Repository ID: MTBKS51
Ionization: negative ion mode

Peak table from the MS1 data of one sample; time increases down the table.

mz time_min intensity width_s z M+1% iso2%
854.280 5.84 4.1e0 6 - - -
170.832 5.85 2.2e1 4 - - -
777.275 5.86 1.2e1 7 - - -
173.871 5.86 6.1e0 8 - - -
118.991 5.86 5.8e0 7 - - -
849.282 5.86 5.1e0 4 - - -
757.219 5.87 2.3e1 3 - - -
127.868 5.87 1.1e1 10 - - -
172.829 5.88 1.3e1 4 - - -
531.268 5.88 6.1e0 5 - - -
161.046 5.89 7.1e0 6 - - -
547.277 5.89 6.1e0 6 - - -
411.195 5.90 5.1e0 3 - - -
178.858 5.91 8.1e0 5 - - -
629.248 5.91 7.1e0 3 - - -
383.112 5.92 1.2e1 4 - - -
206.972 5.92 9.1e0 6 - - -
524.098 5.92 4.1e0 5 - - -
430.120 5.93 5.0e1 6 - - -
125.872 5.93 1.7e1 4 - - -
883.303 5.93 1.6e1 3 - - -
146.935 5.93 1.2e1 7 - - -
135.902 5.93 6.1e0 4 - - -
851.320 5.94 5.3e1 6 - - -
162.838 5.94 1.1e1 5 - - -
620.335 5.94 6.1e0 4 - - -
501.296 5.94 4.3e1 5 - - -
519.316 5.94 4.0e1 12 1 38 -
787.246 5.94 2.6e1 5 - - -
145.927 5.94 1.0e1 3 - - -
168.839 5.96 1.5e1 5 - - -
852.315 5.97 1.9e1 4 - - -
522.331 5.97 1.3e1 4 - - -
206.981 5.98 8.9e0 7 - - -
682.045 5.98 6.1e0 6 - - -
543.180 5.99 6.1e0 5 - - -
480.096 6.00 4.8e1 5 - - -
633.240 6.00 3.1e1 5 - - -
519.305 6.00 3.7e1 5 - - -
633.253 6.00 3.2e1 7 - - -
527.177 6.00 2.0e1 8 - - -
765.367 6.01 1.9e1 8 - - -
821.311 6.01 1.8e1 7 - - -
693.092 6.01 1.5e1 4 - - -
127.864 6.01 6.1e0 5 - - -
487.117 6.02 1.8e1 5 - - -
183.016 6.02 1.8e1 5 - - -
174.872 6.02 6.1e0 5 - - -
341.102 6.03 3.7e1 4 - - -
692.095 6.04 1.4e1 6 - - -
571.250 6.04 1.2e1 3 - - -
587.031 6.04 1.2e1 5 - - -
809.405 6.04 7.1e0 5 - - -
690.087 6.05 3.7e1 5 - - -
223.058 6.05 3.3e1 7 - - -
691.077 6.06 3.9e1 6 - - -
221.120 6.06 8.1e0 4 - - -
690.072 6.08 3.0e1 4 - - -
183.010 6.08 1.6e1 9 - - -
162.978 6.08 1.2e1 3 - - -
575.142 6.08 1.2e1 6 - - -
522.344 6.08 1.1e1 4 - - -
174.828 6.08 1.1e1 6 - - -
726.069 6.08 8.1e0 4 - - -
117.926 6.09 9.5e0 8 - - -
521.321 6.10 2.4e1 6 - - -
132.868 6.10 9.1e0 3 - - -
617.268 6.10 8.1e0 4 - - -
263.149 6.10 7.1e0 5 - - -
112.981 6.10 5.1e0 7 - - -
114.934 6.10 4.5e0 5 - - -
115.920 6.11 2.3e1 11 - - -
172.830 6.11 1.6e1 3 - - -
173.868 6.11 8.1e0 4 - - -
178.983 6.11 7.1e0 7 - - -
132.865 6.11 6.1e0 4 - - -
122.895 6.11 5.1e0 4 - - -
125.874 6.11 1.8e1 7 - - -
643.136 6.12 7.1e0 5 - - -
838.311 6.12 6.4e0 5 - - -
146.935 6.13 1.0e1 5 - - -
144.903 6.13 4.1e0 3 - - -
223.056 6.14 2.1e1 7 - - -
520.308 6.14 8.1e0 5 - - -
206.973 6.15 1.3e1 9 - - -
603.283 6.15 8.1e0 6 - - -
519.319 6.16 3.5e1 4 - - -
134.868 6.16 9.4e0 2 - - -
174.864 6.16 7.1e0 6 - - -
521.327 6.16 2.2e1 5 - - -
102.948 6.16 2.1e1 10 - - -
134.985 6.16 1.2e1 4 - - -
533.284 6.16 1.2e1 4 - - -
573.142 6.16 9.7e0 4 - - -
197.808 6.18 6.1e0 5 - - -
127.870 6.19 1.4e1 8 - - -
594.179 6.20 1.0e1 3 - - -
939.344 6.20 8.1e0 7 - - -
679.098 6.20 7.1e0 6 - - -
114.932 6.21 6.4e0 5 - - -
